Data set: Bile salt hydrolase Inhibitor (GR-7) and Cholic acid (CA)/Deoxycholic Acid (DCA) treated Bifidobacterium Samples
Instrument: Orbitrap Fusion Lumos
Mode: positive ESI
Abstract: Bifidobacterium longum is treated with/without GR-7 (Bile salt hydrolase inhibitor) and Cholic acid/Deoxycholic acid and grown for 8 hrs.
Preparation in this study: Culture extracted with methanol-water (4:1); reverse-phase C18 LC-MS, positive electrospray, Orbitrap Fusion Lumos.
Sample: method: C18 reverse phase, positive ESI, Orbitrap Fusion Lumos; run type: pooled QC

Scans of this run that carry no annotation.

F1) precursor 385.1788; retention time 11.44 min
[[62.028,2],[63.915,2],[73.994,2],[74.950,2],[100.916,2],[293.258,2],[385.179,100]]

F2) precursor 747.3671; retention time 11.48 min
[[249.750,5],[267.145,5],[285.234,4],[385.181,86],[426.206,10],[463.225,5],[468.884,6],[747.373,100]]

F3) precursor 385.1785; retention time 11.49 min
[[106.897,2],[142.864,3],[172.952,2],[385.179,100]]

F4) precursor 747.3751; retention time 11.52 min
[[284.323,3],[336.892,3],[387.680,2],[463.221,5],[498.279,3],[536.299,4],[747.376,100]]

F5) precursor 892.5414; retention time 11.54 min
[[105.070,81],[114.033,32],[133.086,54],[171.866,37],[225.128,70],[297.923,45],[349.810,44],[578.889,54],[786.072,45],[824.828,50],[892.543,100]]

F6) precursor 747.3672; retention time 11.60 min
[[83.040,3],[96.892,2],[126.122,2],[198.033,2],[314.130,2],[363.682,2],[367.262,2],[385.181,90],[463.223,4],[619.714,2],[747.372,100]]

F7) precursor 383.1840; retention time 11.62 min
[[65.946,10],[79.054,12],[81.070,31],[95.086,16],[142.938,18],[195.877,9],[263.072,10],[322.395,12],[383.183,100]]

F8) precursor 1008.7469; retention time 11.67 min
[[119.079,3],[119.105,3],[132.840,4],[145.191,4],[148.863,4],[218.164,5],[418.790,5],[499.910,5],[506.493,100],[520.509,28],[573.881,5],[748.717,14]]

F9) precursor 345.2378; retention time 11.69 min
[[62.982,20],[71.092,5],[147.062,6],[195.850,7],[272.198,6],[345.237,100]]

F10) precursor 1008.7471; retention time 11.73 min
[[120.880,3],[153.106,4],[171.983,4],[178.212,5],[269.737,4],[506.493,100],[520.508,24],[522.167,5],[575.658,5],[576.033,5],[734.151,5],[748.713,13]]

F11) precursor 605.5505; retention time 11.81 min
[[81.070,100],[85.101,42],[93.921,54],[93.943,45],[133.877,42],[135.983,41],[160.974,42],[176.116,43],[184.073,49],[199.886,45],[335.106,44],[526.447,44]]

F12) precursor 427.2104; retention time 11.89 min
[[86.927,6],[87.960,6],[189.854,7],[234.117,6],[427.210,100]]

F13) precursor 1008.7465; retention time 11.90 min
[[99.985,2],[172.908,3],[175.959,3],[183.015,4],[208.758,4],[208.769,3],[461.423,4],[506.493,100],[520.509,22],[524.505,6],[570.913,4],[748.716,12]]

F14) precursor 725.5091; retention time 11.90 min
[[224.822,19],[265.124,17],[286.972,18],[320.765,20],[421.149,21],[605.554,23],[627.537,84],[658.585,20],[725.514,100]]

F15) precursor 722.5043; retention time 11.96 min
[[85.095,14],[85.101,17],[87.044,14],[89.060,61],[133.087,72],[165.978,14],[175.098,20],[177.114,41],[247.207,18],[291.234,57],[486.011,15],[705.482,96],[722.510,100]]

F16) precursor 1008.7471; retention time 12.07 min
[[112.910,2],[149.044,2],[506.494,100],[506.537,4],[520.510,33],[524.504,6],[570.514,4],[748.719,19],[871.786,4]]

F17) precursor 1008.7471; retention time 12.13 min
[[103.970,4],[120.037,5],[154.802,6],[157.127,7],[163.986,6],[186.011,6],[186.953,6],[240.239,7],[403.915,8],[456.017,7],[461.300,7],[506.493,59],[507.496,100],[515.118,8],[520.510,15],[521.513,24],[749.718,16]]

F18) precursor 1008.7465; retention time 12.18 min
[[143.082,2],[150.012,2],[193.047,2],[339.347,2],[418.854,3],[478.380,3],[488.483,3],[504.995,3],[506.451,4],[506.494,100],[506.537,4],[516.609,3],[520.510,27],[569.166,3],[573.777,2],[748.719,18],[871.369,2]]

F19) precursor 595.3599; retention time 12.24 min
[[79.892,3],[89.992,3],[125.978,3],[209.873,3],[383.472,4],[457.351,100],[537.306,4]]

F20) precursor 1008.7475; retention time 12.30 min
[[288.319,2],[344.980,2],[373.177,2],[467.519,2],[470.816,2],[488.484,4],[506.450,4],[506.494,100],[513.934,2],[520.509,25],[524.506,4],[617.661,3],[748.718,16],[1006.197,3]]

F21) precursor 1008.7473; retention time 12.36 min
[[192.104,2],[377.065,2],[488.483,4],[506.450,3],[506.494,100],[520.509,31],[522.015,2],[524.505,4],[748.719,18],[876.699,2]]

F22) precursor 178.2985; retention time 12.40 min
[[176.075,100]]

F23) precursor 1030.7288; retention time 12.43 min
[[125.096,3],[132.006,3],[141.019,3],[147.964,3],[161.062,3],[181.100,3],[183.935,4],[219.110,4],[314.798,4],[680.593,4],[770.698,58],[788.708,13],[1030.728,100]]

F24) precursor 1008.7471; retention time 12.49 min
[[506.450,3],[506.494,100],[506.538,2],[520.510,31],[524.505,3],[748.719,18]]

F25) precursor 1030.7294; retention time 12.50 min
[[108.049,3],[134.018,3],[156.113,4],[180.198,3],[233.922,4],[463.001,4],[608.438,5],[707.856,4],[770.699,55],[788.710,12],[868.679,5],[921.601,4],[1030.728,100]]

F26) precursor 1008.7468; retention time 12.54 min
[[254.248,2],[506.450,2],[506.494,100],[506.537,3],[520.510,31],[524.506,4],[748.719,18]]

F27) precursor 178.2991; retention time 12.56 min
[[75.026,90],[131.064,82],[134.096,100]]

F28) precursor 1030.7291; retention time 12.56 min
[[126.875,2],[153.941,2],[193.922,3],[212.042,3],[269.803,3],[305.367,4],[371.442,3],[387.781,4],[608.443,4],[690.847,4],[733.842,3],[770.701,60],[788.713,10],[868.682,5],[1030.732,100]]

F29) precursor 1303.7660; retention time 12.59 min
[[120.144,4],[178.812,5],[221.242,7],[504.690,7],[561.747,8],[566.971,7],[664.623,100]]

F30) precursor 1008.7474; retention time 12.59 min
[[506.450,3],[506.494,100],[520.510,34],[524.505,4],[748.719,18]]
